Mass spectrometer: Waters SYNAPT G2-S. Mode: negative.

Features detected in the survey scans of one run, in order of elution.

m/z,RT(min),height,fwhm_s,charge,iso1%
239.902,13.71,7.3e2,21,-,-
143.936,13.71,2.6e2,6,-,-
264.871,13.73,6.4e2,22,-,-
207.930,13.73,2.6e2,7,-,-
235.925,13.75,7.4e2,20,-,-
226.918,13.75,4.2e2,22,-,-
348.768,13.75,3.4e2,9,-,-
195.912,13.75,3.0e2,15,-,-
371.837,13.75,2.9e2,23,-,-
178.978,13.75,2.6e2,10,-,-
332.797,13.77,4.3e2,10,-,-
170.889,13.77,4.2e2,12,-,-
309.868,13.77,3.1e2,22,-,-
145.931,13.79,1.4e3,27,-,-
151.922,13.79,3.0e2,11,-,-
168.890,13.81,1.2e3,38,-,-
101.941,13.81,5.0e2,15,-,-
156.892,13.81,2.9e2,6,-,-
169.897,13.82,2.7e2,5,-,-
162.839,13.86,2.6e2,15,-,-
197.892,13.87,8.6e2,48,-,-
213.889,13.87,2.6e2,8,-,-
154.895,13.89,4.0e2,20,-,-
239.887,13.89,2.6e2,7,-,-
358.808,13.91,2.8e2,12,-,-
133.930,13.91,2.7e2,24,-,-
241.882,13.94,1.9e3,37,1,7
291.862,13.94,3.7e2,10,-,-
377.794,13.95,3.3e2,12,-,-
346.813,13.97,4.9e2,8,-,-
153.902,13.97,3.8e2,20,-,-
250.841,13.97,3.1e2,29,-,-
249.835,13.99,3.8e2,33,-,-
182.908,14.01,2.5e2,10,-,-
151.887,14.02,4.5e2,11,-,-
365.806,14.04,4.7e2,42,-,-
245.842,14.04,3.6e2,21,-,-
248.846,14.06,1.2e3,38,-,-
368.794,14.06,4.2e2,23,-,-
392.778,14.09,2.8e2,9,-,-
247.838,14.12,3.3e3,43,-,-
315.825,14.12,9.9e2,38,-,-
286.801,14.12,2.9e2,37,-,-
226.917,14.14,3.7e2,9,-,-
390.776,14.14,3.6e2,24,-,-
169.897,14.14,2.4e2,29,-,-
367.786,14.17,7.1e2,30,-,-
345.804,14.17,5.1e2,28,-,-
338.815,14.17,3.1e2,18,-,-
411.979,14.17,2.4e2,18,-,-
257.818,14.19,3.6e2,27,-,-
271.836,14.19,3.4e2,17,-,-
389.768,14.21,7.8e2,26,-,-
368.792,14.24,5.4e2,16,-,-
472.770,14.24,3.1e2,9,-,-
345.807,14.27,4.2e2,6,-,-
374.804,14.30,3.8e2,36,-,-
167.882,14.30,2.7e2,8,-,-
272.827,14.32,4.5e2,37,-,-
488.742,14.32,2.4e2,21,-,-
396.784,14.34,3.3e2,7,-,-
133.931,14.35,2.6e2,23,-,-
249.838,14.35,2.3e2,8,-,-
194.927,14.37,4.5e2,25,-,-
478.786,14.37,2.5e2,8,-,-
310.868,14.39,2.5e2,32,-,-
358.838,14.41,3.8e2,27,-,-
287.831,14.44,3.3e2,37,-,-
332.795,14.52,2.6e2,5,-,-
332.798,14.67,2.5e2,6,-,-
456.806,14.70,2.8e2,7,-,-
368.794,14.74,2.7e2,22,-,-
450.787,14.75,2.8e2,29,-,-
239.902,14.77,4.2e2,10,-,-
336.859,14.79,4.2e2,14,-,-
136.922,14.81,3.5e2,11,-,-
300.860,14.82,2.8e2,22,-,-
